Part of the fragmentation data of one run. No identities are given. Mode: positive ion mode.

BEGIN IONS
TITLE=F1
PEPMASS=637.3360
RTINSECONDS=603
102.071 35
173.115 28
217.112 31
295.170 48
295.180 45
309.118 34
309.153 31
314.189 43
334.161 28
337.260 55
357.132 34
360.177 30
372.172 47
409.133 35
493.063 37
494.328 32
513.364 29
520.278 31
546.349 39
596.302 100
602.660 30
622.389 31
632.182 30
END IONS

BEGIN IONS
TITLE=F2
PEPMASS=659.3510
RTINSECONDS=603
89.058 6
105.075 13
133.082 6
133.088 13
134.092 8
155.105 5
177.114 7
192.138 5
211.119 5
227.195 50
227.205 100
228.202 59
228.217 20
229.198 8
269.170 9
271.138 10
280.140 5
295.171 6
313.189 7
366.195 5
371.165 13
393.899 5
447.355 5
486.816 6
544.381 8
569.329 10
586.143 7
586.306 6
591.973 6
611.345 7
619.027 7
619.325 6
619.347 7
620.274 9
641.323 7
642.425 5
END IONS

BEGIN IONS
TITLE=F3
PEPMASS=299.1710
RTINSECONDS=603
95.089 12
115.051 13
123.113 15
123.123 31
129.070 12
131.090 16
143.051 100
143.088 25
144.056 14
145.099 15
167.089 13
169.107 52
181.108 12
183.083 25
185.098 69
193.094 23
193.102 70
193.114 12
194.104 23
194.112 12
195.112 14
197.093 12
197.101 13
199.110 11
207.110 15
207.120 17
211.080 18
211.106 13
215.159 13
221.133 14
221.142 14
237.167 13
243.171 14
253.208 10
281.198 81
282.192 18
END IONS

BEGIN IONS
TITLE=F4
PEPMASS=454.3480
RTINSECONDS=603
85.096 8
85.104 7
89.058 17
89.063 38
99.114 6
113.141 16
133.083 16
133.091 8
155.192 4
163.150 5
175.083 5
177.114 7
177.124 6
185.101 6
195.124 7
200.194 5
205.159 4
240.167 9
244.089 8
263.197 4
289.177 6
292.203 4
307.254 12
331.161 7
353.197 6
371.163 37
372.165 100
372.183 29
373.158 44
374.181 5
376.755 4
414.195 5
414.213 7
END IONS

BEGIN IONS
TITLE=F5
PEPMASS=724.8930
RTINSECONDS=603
117.071 3
124.087 4
146.096 3
168.108 4
177.115 4
198.113 6
237.132 3
239.103 4
253.057 3
294.163 3
311.169 3
349.190 4
367.667 3
375.225 3
377.272 3
394.272 3
413.393 5
456.298 5
459.258 4
472.226 4
483.205 4
505.230 3
509.287 4
578.406 3
607.388 3
608.114 4
615.321 3
621.335 11
644.003 3
679.328 3
683.447 4
685.355 7
717.310 3
724.901 100
END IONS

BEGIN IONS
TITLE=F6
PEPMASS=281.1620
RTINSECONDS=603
67.056 13
79.056 8
83.087 8
85.068 11
115.060 13
128.065 12
147.095 12
153.043 8
159.079 14
167.087 7
179.088 24
182.113 9
193.099 12
194.083 9
194.118 8
195.082 11
199.116 17
203.057 11
205.108 8
207.113 8
211.115 100
211.134 20
211.144 27
212.113 8
224.145 10
225.130 25
225.164 11
233.141 9
235.148 22
239.138 13
240.265 8
251.144 8
263.137 11
263.151 8
266.147 14
267.169 11
END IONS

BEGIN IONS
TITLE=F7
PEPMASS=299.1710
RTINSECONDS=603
81.070 14
95.084 13
123.114 17
123.122 20
129.067 9
130.082 10
133.102 15
136.927 10
141.073 15
143.049 46
143.087 27
155.086 13
159.103 14
167.095 14
171.082 12
185.094 26
185.106 12
187.134 9
193.101 100
193.113 16
194.107 16
195.122 23
197.098 18
207.112 12
207.123 37
213.122 9
217.093 12
221.130 17
221.143 18
225.126 10
229.092 13
239.193 10
253.173 9
270.186 9
281.188 32
281.205 20
END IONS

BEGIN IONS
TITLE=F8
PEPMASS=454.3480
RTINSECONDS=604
85.099 4
89.058 11
89.066 12
117.091 6
123.083 6
133.080 6
133.090 13
151.081 9
155.183 5
173.133 5
201.134 5
275.119 7
322.325 5
354.259 5
371.154 14
371.171 22
371.199 4
372.161 100
372.176 74
373.149 10
373.163 45
413.183 5
414.122 5
END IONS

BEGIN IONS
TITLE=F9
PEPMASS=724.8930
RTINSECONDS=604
101.059 11
124.078 9
126.139 8
211.109 10
267.176 21
288.140 8
294.171 11
295.167 23
309.288 31
318.148 10
383.226 15
398.130 10
407.205 9
411.197 11
443.352 9
445.211 10
502.591 25
541.257 14
542.246 9
548.258 10
618.201 9
625.329 9
634.358 9
642.981 26
647.217 11
649.338 16
673.426 11
679.333 10
699.381 9
715.065 9
724.886 100
END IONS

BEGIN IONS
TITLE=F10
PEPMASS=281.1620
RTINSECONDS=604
71.047 12
81.068 14
85.025 17
97.069 9
116.106 15
131.085 28
132.107 13
157.109 10
161.066 11
169.101 17
193.106 10
194.108 13
195.077 32
195.136 14
196.106 13
198.135 11
200.006 12
202.045 13
203.054 25
205.182 12
207.112 11
207.120 13
209.116 10
211.115 100
212.139 9
214.072 9
222.102 21
225.135 16
225.154 12
226.173 11
237.090 10
253.164 10
253.188 17
254.731 27
266.096 15
267.104 10
END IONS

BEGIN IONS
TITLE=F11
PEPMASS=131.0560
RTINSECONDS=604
69.994 4
91.054 100
97.955 4
98.960 7
100.961 8
103.056 5
115.055 32
115.060 17
116.058 19
116.065 12
124.965 6
124.972 6
128.057 4
129.071 6
END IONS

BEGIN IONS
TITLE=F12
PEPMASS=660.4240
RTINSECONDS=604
211.114 24
236.135 26
271.137 29
295.162 41
295.176 54
299.171 25
314.188 29
329.157 23
329.167 51
344.130 24
360.184 24
367.149 28
371.164 42
375.701 25
378.090 24
379.115 30
387.229 24
393.150 27
439.760 31
448.731 26
461.114 23
492.779 23
493.435 37
494.656 31
563.531 41
576.214 24
578.230 24
581.325 24
611.380 34
613.702 27
615.219 25
619.344 36
619.382 100
643.366 52
END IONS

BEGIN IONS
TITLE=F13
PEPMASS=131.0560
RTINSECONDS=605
57.936 5
65.040 4
69.993 7
78.043 4
81.940 9
91.052 100
91.059 30
92.058 4
92.065 5
97.952 5
97.961 14
98.963 35
99.964 5
100.959 8
103.054 7
105.042 5
115.054 37
115.062 7
116.058 32
117.054 7
124.960 22
124.966 15
126.973 7
128.061 5
129.071 10
END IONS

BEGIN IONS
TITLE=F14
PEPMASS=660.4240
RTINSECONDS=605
143.073 23
193.196 51
199.152 23
223.104 26
227.197 23
230.090 23
246.177 21
272.195 22
285.166 27
294.225 28
295.172 100
295.187 64
297.178 34
301.226 23
329.183 40
354.213 34
355.078 31
363.116 77
371.161 22
395.278 22
428.308 37
429.218 21
455.359 60
480.243 23
497.002 28
510.248 59
513.349 30
522.282 23
535.281 30
543.272 27
550.087 45
579.232 23
586.427 49
596.841 24
619.365 53
644.387 38
END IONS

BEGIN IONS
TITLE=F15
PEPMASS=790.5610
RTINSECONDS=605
117.089 26
133.083 17
175.132 22
227.200 100
227.211 19
233.171 19
233.187 6
271.227 7
295.172 10
349.135 5
412.293 4
431.152 6
443.210 87
446.399 5
465.130 5
477.157 8
492.355 6
518.238 5
523.397 5
594.466 6
667.851 5
681.947 4
691.338 5
709.392 5
728.414 4
751.335 6
756.460 4
773.555 4
773.586 4
787.173 7
END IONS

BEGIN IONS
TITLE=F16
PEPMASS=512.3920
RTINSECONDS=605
71.086 6
89.061 60
101.064 6
113.132 6
124.088 5
133.086 100
134.086 7
135.108 7
151.091 5
177.113 35
196.128 15
201.087 8
209.075 5
211.122 17
239.147 6
284.174 7
298.190 7
299.129 6
309.190 5
319.183 7
322.241 7
327.200 9
350.166 6
350.218 9
358.206 9
371.166 31
389.110 14
390.195 11
469.268 6
472.113 7
479.231 9
481.214 6
490.822 7
495.281 6
495.308 6
495.389 14
END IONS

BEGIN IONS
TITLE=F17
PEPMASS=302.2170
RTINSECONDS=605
93.074 70
95.089 93
105.069 81
105.074 56
109.070 55
109.101 54
110.107 45
116.055 43
118.078 41
123.122 46
125.098 43
146.105 46
149.066 46
149.136 46
167.057 54
171.091 45
183.126 45
185.134 100
185.156 41
186.096 61
187.149 45
187.160 43
189.000 41
200.114 43
206.157 66
218.154 59
221.123 62
227.187 54
257.230 45
257.971 91
260.139 46
261.239 45
262.188 59
262.260 66
269.057 61
289.280 46
END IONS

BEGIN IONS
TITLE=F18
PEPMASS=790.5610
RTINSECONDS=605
70.067 8
87.047 5
117.094 17
175.132 15
175.138 10
176.137 10
177.105 7
227.203 55
228.194 5
228.209 13
231.170 8
233.182 14
291.223 15
356.185 5
388.159 5
443.209 100
482.717 7
483.368 5
512.325 5
554.030 8
554.330 4
612.454 6
633.340 8
663.384 7
666.266 5
691.334 8
698.747 7
749.428 8
773.431 9
773.498 6
773.547 8
773.604 5
779.092 5
END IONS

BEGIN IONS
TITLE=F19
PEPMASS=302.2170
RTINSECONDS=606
88.029 32
95.086 49
105.076 35
107.087 40
109.101 26
119.085 100
123.044 28
131.090 62
133.105 28
137.096 32
145.069 73
151.078 38
151.120 27
154.987 35
157.107 36
158.100 32
171.118 31
173.098 35
175.070 31
175.143 28
176.112 28
177.121 26
177.135 83
179.100 82
185.137 31
195.116 26
201.124 27
202.122 35
204.102 31
229.126 49
243.181 40
256.286 53
260.147 47
266.170 27
272.143 28
284.124 32
END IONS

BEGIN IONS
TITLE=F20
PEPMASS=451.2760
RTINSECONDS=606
178.053 4
204.115 5
220.085 4
329.223 5
370.135 5
371.164 100
451.271 7
END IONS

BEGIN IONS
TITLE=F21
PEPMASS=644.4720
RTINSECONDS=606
117.092 11
133.086 100
162.130 13
177.114 43
211.108 32
239.113 11
257.246 12
266.188 11
283.201 11
295.174 22
297.155 13
297.193 12
331.157 10
331.200 10
334.150 10
405.093 12
419.277 10
438.107 11
453.269 10
459.272 15
506.458 13
516.368 10
517.251 11
519.197 11
538.378 9
605.343 16
608.270 14
627.459 16
627.475 54
628.475 14
629.157 11
644.471 30
END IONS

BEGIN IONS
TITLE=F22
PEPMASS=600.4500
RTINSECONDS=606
83.088 22
89.055 9
99.120 21
100.087 11
113.132 10
113.138 9
117.091 12
133.087 100
135.116 11
161.111 11
161.122 14
171.010 9
177.112 22
206.059 15
207.077 8
211.115 16
221.119 17
239.153 10
257.130 14
317.182 9
321.217 9
343.207 10
371.166 19
371.179 13
377.323 12
402.019 9
411.301 9
416.252 9
456.696 10
465.334 19
513.804 10
519.263 13
541.213 22
570.822 14
583.431 24
583.459 12
END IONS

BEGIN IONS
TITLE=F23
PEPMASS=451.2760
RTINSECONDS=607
81.073 5
89.062 7
119.088 4
139.035 6
187.148 5
239.181 7
269.194 5
278.255 4
283.173 9
311.105 4
365.252 5
371.163 100
371.181 29
373.269 5
387.232 5
388.105 4
406.204 6
END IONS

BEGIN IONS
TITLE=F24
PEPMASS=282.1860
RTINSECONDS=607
65.954 54
71.051 48
81.074 59
95.082 83
97.995 60
107.085 44
109.110 44
129.075 48
131.092 41
145.068 52
165.165 48
169.100 76
171.090 63
175.081 40
181.103 40
182.088 40
184.119 100
197.096 57
197.126 48
197.135 55
198.132 44
200.863 60
211.138 65
212.113 60
213.100 77
214.147 59
223.123 52
224.149 41
224.163 70
240.163 92
240.172 41
247.119 44
264.177 41
266.195 43
268.207 59
282.187 68
END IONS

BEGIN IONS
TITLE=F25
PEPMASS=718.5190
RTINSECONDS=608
89.057 13
89.065 25
117.090 10
133.087 100
175.092 9
177.109 17
177.116 20
199.206 8
221.138 17
233.178 14
240.242 7
243.233 10
265.160 12
266.173 8
287.259 21
353.219 18
355.160 10
371.164 81
399.246 10
419.341 6
421.054 10
503.308 7
505.284 16
545.271 10
547.330 8
563.286 14
564.296 10
636.366 7
650.468 11
677.313 9
678.689 8
701.402 7
701.505 39
701.524 13
702.507 15
718.521 31
END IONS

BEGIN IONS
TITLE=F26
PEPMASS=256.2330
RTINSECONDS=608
74.061 5
81.068 4
88.080 7
89.085 4
93.073 4
102.092 7
107.085 6
133.102 5
134.105 5
144.135 7
172.170 100
183.088 5
185.131 7
201.056 4
END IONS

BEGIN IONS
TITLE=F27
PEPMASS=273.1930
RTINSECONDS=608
57.068 27
69.069 22
69.077 73
71.088 22
77.009 17
88.082 17
94.981 50
123.119 21
134.109 16
140.918 16
145.096 16
149.130 22
150.089 18
151.053 21
174.012 17
175.110 21
185.092 17
186.120 17
186.970 26
189.133 21
190.921 51
205.090 17
211.110 16
212.242 17
227.182 25
230.101 32
230.148 22
240.159 16
245.129 100
255.015 18
256.208 37
256.278 16
258.143 19
259.073 19
259.135 90
259.199 19
END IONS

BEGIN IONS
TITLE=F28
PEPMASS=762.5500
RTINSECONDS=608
89.059 15
99.109 11
117.088 17
131.073 21
133.085 38
157.086 19
175.094 11
177.106 12
177.119 19
177.126 11
221.133 30
221.146 15
223.111 11
243.148 11
243.223 17
243.233 41
283.186 11
287.261 28
288.269 11
319.148 15
454.116 11
457.287 11
477.239 11
486.312 14
540.287 16
548.334 18
574.423 11
612.362 12
710.351 11
717.395 16
721.339 12
733.311 12
745.542 100
745.564 33
746.393 12
746.572 13
END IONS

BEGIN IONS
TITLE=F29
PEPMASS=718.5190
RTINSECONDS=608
89.060 20
89.064 9
117.093 16
133.085 66
133.098 15
149.103 7
156.179 8
161.125 9
175.097 9
177.111 21
221.127 7
221.138 9
224.158 8
243.228 9
335.295 12
349.291 12
353.232 9
371.163 100
433.113 9
439.168 8
459.293 7
465.807 12
471.232 9
581.318 19
609.345 7
610.343 9
622.375 8
629.398 10
637.380 19
642.331 12
648.315 15
656.437 8
671.425 11
701.328 7
701.496 19
701.525 7
END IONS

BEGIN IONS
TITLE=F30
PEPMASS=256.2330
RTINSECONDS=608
81.073 8
88.077 7
92.056 4
97.066 5
102.087 9
102.092 7
114.096 4
115.054 6
116.108 12
131.083 7
143.088 7
167.092 7
171.107 6
172.173 100
173.179 4
185.125 8
200.149 8
202.221 5
206.116 5
209.131 4
229.093 6
END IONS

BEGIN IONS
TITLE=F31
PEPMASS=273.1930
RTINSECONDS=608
83.087 81
102.092 25
105.076 43
106.088 36
107.093 24
109.105 27
118.066 30
131.088 27
133.064 24
135.875 27
138.093 26
147.082 24
155.060 32
181.109 100
182.096 59
182.106 34
187.103 58
188.109 38
195.918 49
198.053 36
201.050 25
204.110 30
218.094 25
221.131 30
225.861 51
229.100 24
230.108 29
231.103 36
231.140 48
245.113 53
245.124 54
259.050 30
259.109 25
259.119 36
259.138 31
259.151 85
END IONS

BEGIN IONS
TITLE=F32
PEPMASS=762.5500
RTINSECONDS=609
89.056 16
89.063 35
117.093 14
133.080 14
133.089 26
134.088 11
154.922 7
155.186 9
176.103 15
177.111 39
200.204 7
221.135 25
243.242 8
247.161 7
282.154 10
287.263 7
295.171 7
296.168 16
307.163 8
309.185 11
316.217 12
349.218 7
376.262 7
420.713 15
527.286 8
564.388 9
621.358 9
654.470 14
703.413 9
721.328 15
722.332 12
727.487 7
745.523 11
745.554 30
746.524 22
762.561 100
END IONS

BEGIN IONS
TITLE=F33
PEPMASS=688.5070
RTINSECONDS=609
87.042 12
89.060 49
113.134 13
117.092 15
131.114 12
133.086 100
169.195 21
177.109 17
177.128 25
210.162 13
214.226 15
217.122 14
223.153 15
265.172 27
287.144 15
309.194 17
369.265 11
371.160 12
456.796 12
485.793 12
501.311 12
503.295 15
503.320 46
578.247 14
606.353 16
629.404 16
632.341 13
647.218 12
647.370 14
647.414 19
647.450 28
648.422 15
654.312 14
666.883 16
671.491 26
672.476 14
END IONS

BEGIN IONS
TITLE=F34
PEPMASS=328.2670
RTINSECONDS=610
143.091 21
149.130 17
159.039 23
168.080 23
169.069 19
171.076 17
177.092 37
183.086 19
187.104 19
187.115 60
199.093 23
199.112 17
202.948 21
211.113 21
226.131 16
227.067 19
227.140 26
228.112 33
228.168 19
238.126 33
240.119 19
242.105 17
243.191 20
246.140 28
251.100 21
266.156 21
282.187 18
283.170 100
286.233 23
293.203 19
296.172 29
296.217 19
297.154 21
310.185 35
312.182 17
328.264 38
END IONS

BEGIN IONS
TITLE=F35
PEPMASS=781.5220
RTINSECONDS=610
117.090 2
156.137 2
195.121 2
217.086 3
255.171 2
339.129 2
343.241 2
353.181 2
366.997 1
453.128 1
467.275 1
481.284 2
484.199 2
493.105 1
512.763 3
513.293 1
517.092 1
536.079 2
591.768 3
607.335 1
607.900 2
612.158 1
619.112 2
646.347 1
670.264 2
683.397 2
699.268 3
700.405 2
710.350 2
721.347 2
734.493 2
735.058 2
735.295 2
739.980 6
766.138 2
781.532 100
END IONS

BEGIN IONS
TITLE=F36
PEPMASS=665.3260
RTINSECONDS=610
119.082 18
120.057 22
133.113 34
137.136 25
211.105 23
211.115 53
242.120 17
281.188 41
296.184 16
301.191 18
313.179 16
319.204 16
327.165 17
344.300 21
344.321 25
351.785 38
353.150 79
353.166 100
354.151 17
363.167 16
372.163 15
375.231 20
388.797 20
423.293 23
472.689 18
507.273 16
556.234 16
629.334 16
629.380 27
631.362 15
647.742 32
648.356 16
648.845 16
END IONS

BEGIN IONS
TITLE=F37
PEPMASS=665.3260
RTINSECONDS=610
120.061 31
177.110 36
182.166 60
184.128 35
209.115 34
211.108 34
272.221 33
281.184 48
297.190 61
308.190 51
313.173 30
345.323 86
347.184 35
369.070 34
369.172 35
369.185 35
384.982 35
388.327 35
404.282 31
424.361 30
439.778 36
474.305 53
478.749 37
495.293 37
511.211 61
554.243 100
555.267 100
556.255 51
557.378 41
561.284 36
567.280 34
575.213 76
620.389 34
647.499 57
652.757 33
654.164 45
END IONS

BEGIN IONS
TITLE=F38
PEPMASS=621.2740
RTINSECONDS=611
91.081 7
117.085 11
208.073 6
211.115 7
212.080 6
227.109 13
255.095 7
265.118 14
267.177 6
269.188 8
271.210 7
271.229 42
309.105 6
309.117 13
309.133 100
310.132 17
313.190 6
317.177 10
333.099 12
336.161 11
339.163 14
361.239 13
426.880 8
475.200 8
488.807 6
491.285 8
529.239 6
548.310 7
552.232 6
562.348 10
562.632 6
575.209 6
585.313 7
603.282 14
603.311 14
604.405 7
END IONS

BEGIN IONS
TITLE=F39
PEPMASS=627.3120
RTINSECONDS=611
89.064 39
99.080 26
115.076 34
168.124 44
184.082 42
203.147 25
213.097 33
225.101 38
231.109 28
240.153 29
253.200 60
265.178 32
269.094 23
271.181 25
281.186 29
295.178 100
311.214 27
318.206 44
324.085 22
330.121 29
362.177 32
415.239 27
432.109 40
448.268 24
477.174 32
486.478 29
516.451 28
530.360 24
534.506 25
549.252 40
565.342 22
584.366 27
595.364 29
597.373 48
599.357 32
609.421 24
END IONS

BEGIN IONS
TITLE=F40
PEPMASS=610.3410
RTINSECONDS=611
119.089 39
133.085 45
171.121 30
210.157 42
213.123 47
238.223 30
241.193 28
253.127 39
267.136 32
269.043 31
282.253 32
295.176 31
297.143 48
297.192 47
313.175 51
321.228 32
326.156 65
331.227 37
394.207 60
405.204 50
416.037 36
418.278 34
451.243 48
455.246 60
455.265 41
465.232 52
466.237 59
468.207 40
469.250 81
469.273 75
495.267 30
497.251 84
501.271 100
502.295 62
529.270 40
556.255 31
END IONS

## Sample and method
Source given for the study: cover crops
Preparation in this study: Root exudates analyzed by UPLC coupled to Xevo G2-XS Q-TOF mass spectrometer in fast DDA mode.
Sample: material: root exudate
Title: CoverCrop RootExudates LCMS/MS DDA
Accession: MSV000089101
